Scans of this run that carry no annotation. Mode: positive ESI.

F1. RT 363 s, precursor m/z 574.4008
mz:
488.3048 431.2957 487.4597 556.4133 542.4444 509.3760 473.1170 489.4311 291.1633 439.4457 492.6655 174.9288 532.2706 514.0079 514.6603 377.2162 367.4209 480.7975
int:
999 825 801 430 423 349 340 314 285 232 229 210 183 176 163 160 154 147

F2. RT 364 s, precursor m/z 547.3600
mz:
530.3304 529.2866 487.2433 488.2451 538.4123 528.5835 369.2546 511.2350 364.1596 399.1172 486.1396 479.2135 449.0825 428.8641 488.9572 403.2564 499.8507 493.3260
int:
999 723 602 300 294 157 141 135 127 110 108 83 82 76 76 74 73 69

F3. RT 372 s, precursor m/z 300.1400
mz:
282.2288 283.2470 224.1971 240.1907 281.1299 268.2279 254.1763 100.0661 208.0859 264.1419 245.1147 182.1961 175.1126 113.0735 246.2668 172.0806 241.0262 216.0919
int:
999 286 131 104 85 79 74 73 68 64 62 58 51 46 40 38 37 36

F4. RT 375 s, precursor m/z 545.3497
mz:
527.3628 184.0974 526.3113 185.1097 485.1539 355.0898 487.3972 503.1052 509.7437 484.1583 415.3818 357.2487 517.1718 359.2102 488.9212 471.8730 339.3378 504.5249
int:
999 527 154 135 111 82 65 53 46 45 45 43 43 42 41 39 32 31

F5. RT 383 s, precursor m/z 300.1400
mz:
283.1670 282.2779 284.2362 240.1267 254.1862 199.1163 149.1159 168.1150 252.8904 200.0927 138.0897 193.2358 265.1720 126.9225 264.2496 139.1313 241.8809 265.8375
int:
999 952 252 189 146 126 107 104 101 89 77 76 63 61 57 55 53 40

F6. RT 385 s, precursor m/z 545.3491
mz:
184.0119 527.3026 526.3069 184.9775 124.8580
int:
999 700 368 156 20

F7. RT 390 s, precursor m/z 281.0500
mz:
263.2621 245.1809 207.1913 239.2779 184.9219 148.9967 179.1606 262.2202 163.1466 123.1099 189.1188 221.0474 139.0338 267.0021 151.1839 149.9855 125.0947 193.0838
int:
999 329 190 134 124 98 89 87 83 69 65 61 61 57 51 46 46 43

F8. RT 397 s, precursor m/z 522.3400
mz:
184.0732 185.0768 186.0775 104.1067 504.3355 522.3459
int:
999 402 280 32 31 26

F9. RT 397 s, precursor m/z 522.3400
mz:
504.2711 183.9972 184.9836 186.0155 503.3283 502.3208 124.8726
int:
999 894 382 250 133 32 22

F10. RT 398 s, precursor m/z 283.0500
mz:
265.1336 247.2058 265.9655 266.9406 165.0940 227.1915 126.8563 89.0790 110.9872 170.9158 237.2220 213.1367 209.0604 199.1087 129.0229 121.1537 255.7831 253.0246
int:
999 441 204 201 194 131 97 82 69 67 67 67 62 61 57 52 52 51

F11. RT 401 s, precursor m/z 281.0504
mz:
263.1736 207.2150 221.1738 264.2395 167.1230 211.1223 203.0158 137.0695 176.0032 199.1611 149.0359 189.1249 153.0482 124.9249 223.0941 141.1222 124.0591 104.1268
int:
999 550 276 84 75 69 68 67 57 55 52 52 51 48 45 45 41 33

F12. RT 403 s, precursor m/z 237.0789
mz:
219.2584 104.0590 177.1014 149.1109 179.1264 123.0558 120.0967 172.1924 201.0833 133.0367 171.0962 109.1326 89.0701 97.0983 209.1006 163.1452 105.1040
int:
999 852 139 117 117 100 97 95 93 93 67 64 49 44 44 36 25

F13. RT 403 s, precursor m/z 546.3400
mz:
184.0733 104.1068 185.0769 186.0776 546.3459 105.1102 528.3347 124.9997
int:
999 439 343 215 190 132 93 29

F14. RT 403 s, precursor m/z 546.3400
mz:
527.2580 528.2610 529.2711 183.9885 184.9829 526.4230 185.9795
int:
999 941 415 360 120 47 44

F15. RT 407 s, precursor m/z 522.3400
mz:
184.0733 104.1068 185.0769 186.0776 522.3458 105.1101 504.3352 339.2802 124.9998
int:
999 424 387 249 209 133 101 21 21

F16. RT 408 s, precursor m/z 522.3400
mz:
504.2675 503.2947 184.0237 185.0155 185.9984 502.3275
int:
999 355 270 99 71 45

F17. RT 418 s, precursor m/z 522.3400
mz:
184.0733 104.1068 185.0770 186.0777 522.3456 504.3358 105.1101 461.2041 339.2816
int:
999 448 373 311 293 128 128 85 22

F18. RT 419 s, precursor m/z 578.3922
mz:
520.2812 559.3743 560.4167 165.1013 541.4820 147.0442 279.0162 561.5125 211.1984 542.4841 263.2502 349.3819 421.3854 523.4985 355.1875 546.4386 447.3180 519.4418
int:
999 682 615 151 111 101 94 80 75 66 64 56 46 44 43 40 39 35

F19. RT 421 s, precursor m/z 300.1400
mz:
283.1434 282.3160 272.2588 267.0168 284.2952 196.1251 129.0248 230.0839 255.1649 237.0931 257.0552 281.1629 265.2154 285.7567 96.9022 99.0982 184.1925 240.0016
int:
999 895 186 132 128 117 113 112 102 99 99 93 86 78 67 63 62 62

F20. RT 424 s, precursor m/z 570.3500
mz:
552.3112 184.0043 510.2580 553.3428 511.2386 371.1708 509.1911 551.5271
int:
999 739 263 193 117 64 44 38

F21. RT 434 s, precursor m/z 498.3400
mz:
184.0732 185.0768 186.0775 498.3436 104.1069 480.3363
int:
999 417 324 50 29 29

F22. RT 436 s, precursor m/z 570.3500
mz:
552.2654 183.9716 553.3112 510.1708 511.1791 371.1465
int:
999 194 116 108 47 39

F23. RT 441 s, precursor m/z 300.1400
mz:
282.2935 283.1838 254.2478 106.0016 265.0530 284.2485 244.1749 205.2502 240.1788 85.1072 129.0982 277.0661 241.1937 237.1877 266.2073 153.1787 194.1725 242.1815
int:
999 903 592 383 292 237 221 173 154 150 128 121 97 86 80 58 57 51

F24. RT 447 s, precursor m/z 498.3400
mz:
184.0733 104.1068 185.0769 498.3455 186.0777 105.1101 480.3351 479.3340 315.2797
int:
999 446 390 285 270 130 110 28 27

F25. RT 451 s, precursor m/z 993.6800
mz:
184.0733 497.3432 104.1068 498.3454 496.3402 185.0768 105.1101 479.3326 478.3295 186.0776 480.3349 124.9998 258.1104
int:
999 623 615 416 408 194 109 105 74 69 63 28 25

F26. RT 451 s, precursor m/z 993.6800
mz:
497.3235 496.3481 498.2947 600.4318 601.4014 479.3115 599.4145 478.3220 480.3104 511.3439 512.3612 510.3121
int:
999 741 626 285 235 194 146 139 100 68 46 42

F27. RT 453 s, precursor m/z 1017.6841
mz:
184.0732 496.3400 104.1068 522.3555 478.3294 124.9998
int:
999 238 153 58 45 32

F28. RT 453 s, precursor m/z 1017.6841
mz:
496.3136 522.2935 625.4141 478.3039 504.3306 510.3796 536.3631 679.3241 958.6162
int:
999 943 295 192 119 60 58 55 21

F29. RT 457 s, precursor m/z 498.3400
mz:
184.0733 104.1068 185.0770 186.0778 498.3456 105.1101 480.3352 315.2805
int:
999 443 393 292 183 153 100 35

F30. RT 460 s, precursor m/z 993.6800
mz:
184.0732 497.3429 104.1068 496.3399 498.3454 185.0769 105.1101 459.2458 479.3317 186.0776 478.3288 480.3344 124.9997 518.3233 258.1099
int:
999 688 641 470 450 195 110 100 97 72 68 54 26 22 22

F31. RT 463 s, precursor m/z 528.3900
mz:
184.0734 528.3953 104.1069 510.3824 469.2917 258.1105
int:
999 543 451 110 27 20

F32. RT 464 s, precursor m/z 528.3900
mz:
511.3367 510.3329 184.0148 469.2435
int:
999 748 430 29

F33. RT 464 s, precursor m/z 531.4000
mz:
184.0732 104.1068 185.0768 186.0776 531.4055 105.1100 513.3944 348.3406 106.1103
int:
999 446 375 271 267 148 130 25 24

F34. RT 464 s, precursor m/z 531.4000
mz:
513.3430 512.3884 184.0176 184.9881 185.9931 511.3404
int:
999 246 197 81 50 40

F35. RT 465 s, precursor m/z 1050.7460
mz:
184.0733 104.1068 529.3992 522.3559 511.3888 504.3454 523.3585 258.1101 124.9998 530.4008
int:
999 550 523 489 93 90 36 33 31 27

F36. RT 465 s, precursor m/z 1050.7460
mz:
529.3109 522.2676 625.3395 632.3817 511.3163 504.2540 536.2614 543.3151 528.4639 523.2195
int:
999 997 256 249 176 172 66 63 45 21

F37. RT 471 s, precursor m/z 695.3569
mz:
184.0429 658.8370 656.8036 686.7127 637.5156 525.3683 663.3470 524.4723 319.1059 505.3619 535.5711 406.3578 665.3580 230.2355 575.8836 639.3356
int:
999 910 732 702 463 424 336 272 221 202 171 137 134 115 103 63

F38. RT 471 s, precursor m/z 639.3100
mz:
583.2484 527.1858 582.2458 639.3118 526.1839 394.0898 395.0916 393.0865 338.0270 337.0239 339.0288 470.1195
int:
999 280 236 173 138 82 65 50 27 26 24 22

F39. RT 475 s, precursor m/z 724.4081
mz:
638.2747 665.3331 637.4004 465.2417 254.9369 688.3576 674.4539 660.1950 550.3002 636.6177 442.1079 706.3979 668.2150 209.0046 236.1123 544.3799 339.2002 690.0977
int:
999 223 200 171 115 97 96 94 83 82 77 76 67 63 59 55 51 51

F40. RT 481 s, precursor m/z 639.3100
mz:
583.2486 527.1861 582.2458 639.3121 526.1828 394.0896 395.0920 393.0873 338.0272 337.0235 471.1215
int:
999 279 220 175 135 88 71 44 30 28 23

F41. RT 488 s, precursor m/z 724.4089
mz:
588.2183 706.5729 639.5197 707.4655 664.4053 689.3660 688.3308 705.8818 665.3873 453.2425 481.4768 544.2301 184.1080 574.3084 638.6013 692.3629 617.9329 621.2278
int:
999 659 480 411 350 247 210 205 204 203 164 161 160 157 155 155 154 152

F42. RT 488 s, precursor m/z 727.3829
mz:
669.3310 613.2672 369.1826 557.1981 647.9180 255.2914 248.3085 197.0173 210.2334 193.8017 414.8476 107.0978
int:
999 722 289 121 44 44 42 38 36 35 33 32

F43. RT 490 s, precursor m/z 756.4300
mz:
669.3312 613.2689 756.4380 369.1839 557.1945 184.0735 163.1986 744.6968 411.6886 568.5127 215.9363 231.1049 303.0669 476.9526 188.0001
int:
999 374 141 115 72 55 32 29 29 27 27 26 25 25 23

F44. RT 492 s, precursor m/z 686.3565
mz:
184.0732 386.2080 230.0923 271.3223 131.9019 113.0468 556.5972 355.7929 508.7776 93.9699
int:
999 500 311 218 213 212 210 209 206 179

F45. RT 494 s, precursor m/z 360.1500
mz:
283.1545 311.2061 342.3896 343.1886 341.3038 240.2676 151.8737 344.1404 290.2670 182.1537 334.8004
int:
999 731 281 222 113 86 58 50 37 35 32

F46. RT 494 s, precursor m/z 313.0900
mz:
227.0395 226.0433 225.0423 243.0344 242.0382 241.0378 209.0286 224.0278 223.0274 207.0323 208.0325 107.0522 211.0082 91.0382 210.0118 229.0183 226.9997 109.0491
int:
999 772 662 523 425 393 300 296 272 246 241 231 73 50 48 40 31 31

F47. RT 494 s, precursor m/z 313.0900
mz:
209.0231 225.0916 224.0860 208.1158 243.0616 223.1099 226.9575 206.9890 241.9788 241.0268 211.0286 228.1779 272.2924 295.2078 255.1025 73.0162 226.0150 280.1230
int:
999 953 584 499 472 443 326 302 214 198 132 123 85 83 79 63 60 58

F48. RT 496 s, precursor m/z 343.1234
mz:
301.2812 122.9917 285.0091 223.0963 225.0962 302.8702 143.0988 325.3006 287.3052 227.2227 251.1218 310.3690 195.0701 240.8825 295.2267 243.0588 255.2834 265.2596
int:
999 436 329 284 200 159 159 156 141 139 135 102 90 84 73 69 68 67

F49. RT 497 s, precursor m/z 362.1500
mz:
284.0648 283.0622 285.0599 330.0840 162.9686 212.1151 207.2280
int:
999 363 335 244 123 121 116

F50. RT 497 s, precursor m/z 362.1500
mz:
284.0146 344.2798 313.0977 345.1149 321.1331 318.2932 97.1030 283.1728 349.9537 246.1819 250.0158 307.0404 156.1785 99.1228 231.9820 139.0287
int:
999 724 637 569 382 274 250 216 165 164 118 109 98 82 47 38

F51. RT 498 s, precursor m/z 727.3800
mz:
669.3312 727.3882 613.2681 369.1809 557.2076 457.3813 435.7163 110.8993 222.9695 190.9998 478.2866 466.0785 222.8130 453.3204 258.1314 96.9495
int:
999 476 319 82 45 44 43 43 42 42 41 41 41 41 39 36

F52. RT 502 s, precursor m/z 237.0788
mz:
219.1392 104.0771 177.1537 227.8798 191.1436 143.1891 205.2603 81.1066 123.0987 178.8815 107.0987 109.1001 181.0110 220.0893 218.1889 103.0896
int:
999 162 148 126 104 64 56 53 48 40 38 30 28 28 27 27

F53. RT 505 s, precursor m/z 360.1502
mz:
343.1640 342.2092 344.1119 163.1483 123.0306 223.1733 317.1624 324.2520 302.1267 272.1106 135.0525 274.9000 231.8320 311.0809 243.1440 244.1297 255.0019 248.1967
int:
999 459 292 115 112 108 81 77 76 70 67 60 56 56 53 53 52 51

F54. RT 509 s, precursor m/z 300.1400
mz:
283.2386 282.2418 265.2568 165.1536 170.8849 212.2641 211.0359 272.2986 123.9971 262.0447 281.2041 271.1760 119.0432 168.1350 170.0944 207.9744 269.9630 151.1955
int:
999 993 279 213 144 117 109 105 76 68 66 58 57 56 55 50 48 40

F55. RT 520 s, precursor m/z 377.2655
mz:
359.2902 195.1267 345.3155 289.2073 335.2715 319.2767 321.2821 165.1094 122.9578 318.3578 341.2739 209.1814 290.1489 317.3199 137.1210 255.1715 360.2185 307.3313
int:
999 340 286 208 177 173 169 147 140 127 121 119 106 106 105 102 100 95

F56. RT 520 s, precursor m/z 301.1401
mz:
301.1432 240.2318
int:
999 20

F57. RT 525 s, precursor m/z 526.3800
mz:
184.0732 185.0768 186.0775 526.3778 508.3660 104.1068 470.1206
int:
999 367 296 75 46 45 35

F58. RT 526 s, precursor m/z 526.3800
mz:
508.2906 183.9829 184.9852 186.0088 509.2781 507.4008 506.3231 327.1249
int:
999 785 365 250 103 102 42 26

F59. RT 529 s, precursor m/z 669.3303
mz:
369.1827 613.2689 557.2067 669.3318 313.1201 181.0262 283.1094 245.0940 501.1445 383.1982 339.1725 189.0312 353.1880 227.0471
int:
999 948 527 467 307 180 123 75 40 37 34 29 28 28

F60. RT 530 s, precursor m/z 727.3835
mz:
669.2760 667.3240 671.3743 663.9141 668.4643 642.2082 709.3274 639.2346 609.3978 710.4623 567.3306 596.1285 351.1072 700.3376 547.3979 598.0611 405.2085 327.3355
int:
999 534 518 446 335 328 306 269 227 204 189 184 177 160 155 147 146 140

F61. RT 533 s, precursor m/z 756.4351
mz:
184.0732 613.2687 661.4157 669.3348 662.4203 369.1820 322.2732 481.9894 341.0249 285.3528 94.0237 147.1303 405.7557 118.9821 652.6523 90.9197
int:
999 344 340 244 208 159 111 73 68 66 64 63 61 59 59 55

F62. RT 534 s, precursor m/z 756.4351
mz:
669.2837 713.4816 613.3126 697.3596 756.4300 738.3941 671.3300 658.4423 698.3939 670.6801 696.6307 712.1380 183.9014 720.5972 724.3729 661.4871 635.1878 737.4866
int:
999 493 198 194 154 130 127 112 89 89 82 72 63 61 58 55 52 50

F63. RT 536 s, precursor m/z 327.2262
mz:
309.2313 250.9183 285.2383 133.0540 267.1884 136.9954 197.1557 253.1724 195.0688 265.1333 183.1622 295.2099 310.2917 308.3419 177.0876 123.0308 209.0114 210.9847
int:
999 691 633 460 370 342 268 248 206 165 164 163 161 149 146 145 129 124

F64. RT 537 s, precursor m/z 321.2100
mz:
303.2887 279.2096 285.3383 261.0491 263.2896 265.2231 304.2136 109.0876 195.2187 275.2388 233.2956 289.3227 245.1931 293.2878 123.1203 162.1682 107.1130 219.1305
int:
999 232 209 187 186 185 140 130 101 97 89 81 66 60 55 55 52 51

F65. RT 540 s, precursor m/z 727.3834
mz:
668.3642 669.4039 709.6719 327.2228 547.3674 710.5466 667.4722 642.3505 671.5634 546.3270 698.4409 708.8458 691.3185 328.2582 685.3779 184.0741 651.4503 481.2117
int:
999 698 305 302 276 275 247 197 188 183 171 165 148 144 113 96 90 87

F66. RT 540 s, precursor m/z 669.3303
mz:
613.2682 369.1823 557.2057 669.3289 313.1198 181.0260 283.1090 245.0939 501.1449 227.0471 195.0423 383.1969 339.1709 353.1875 189.0307
int:
999 983 552 458 301 184 125 70 39 32 30 29 28 25 24

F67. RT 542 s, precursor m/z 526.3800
mz:
184.0732 104.1067 185.0768 526.3768 186.0775 105.1100 508.3660 343.3111
int:
999 411 370 315 242 136 114 24

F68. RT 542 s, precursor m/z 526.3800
mz:
508.2673 507.3054 183.9677 184.9863 185.9632 506.3110
int:
999 412 251 110 65 45

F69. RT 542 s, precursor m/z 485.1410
mz:
407.0948 485.1422 375.0686 315.0321 453.1159 333.0428 329.0479 393.0799
int:
999 553 232 51 43 40 26 22

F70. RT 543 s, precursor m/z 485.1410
mz:
407.0327 408.0261 467.3472 403.0503 327.1543 453.0307 427.2610 375.0920 425.3467
int:
999 245 150 39 33 31 29 27 21

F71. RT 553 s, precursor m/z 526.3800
mz:
184.0732 104.1068 185.0769 526.3767 186.0777 105.1101 508.3663 343.3124
int:
999 419 395 360 266 148 122 32

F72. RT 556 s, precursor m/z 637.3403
mz:
637.3426 353.1879 581.2866 525.2256 581.2082 165.0312 297.1251 525.1606 241.0626 393.0866 337.0237 229.0990 239.0834
int:
999 886 853 187 147 125 105 76 63 55 26 23 20

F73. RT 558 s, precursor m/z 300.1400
mz:
283.1293 282.2043 264.2652 256.0718 254.2648 240.0064 165.9354 258.1600 242.1234 168.0040 97.1203 268.1788 253.2460 257.0013 215.1092 121.8461 173.1856 225.0195
int:
999 504 131 97 93 65 59 56 49 48 41 39 39 36 34 34 33 27

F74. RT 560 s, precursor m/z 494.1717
mz:
476.4944 477.4045 445.1622 475.7505 466.7174 436.2712 435.3553 339.3432 394.4279 325.2725 373.7231 358.2168 286.7160 426.3624 371.2131 434.2262 478.1778 355.1275
int:
999 562 384 211 184 158 143 126 113 112 99 96 87 82 79 72 70 69

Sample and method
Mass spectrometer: LTQ Velos ETD
Run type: pooled QC
Method: LC-MS/MS lipidomics positive mode
Data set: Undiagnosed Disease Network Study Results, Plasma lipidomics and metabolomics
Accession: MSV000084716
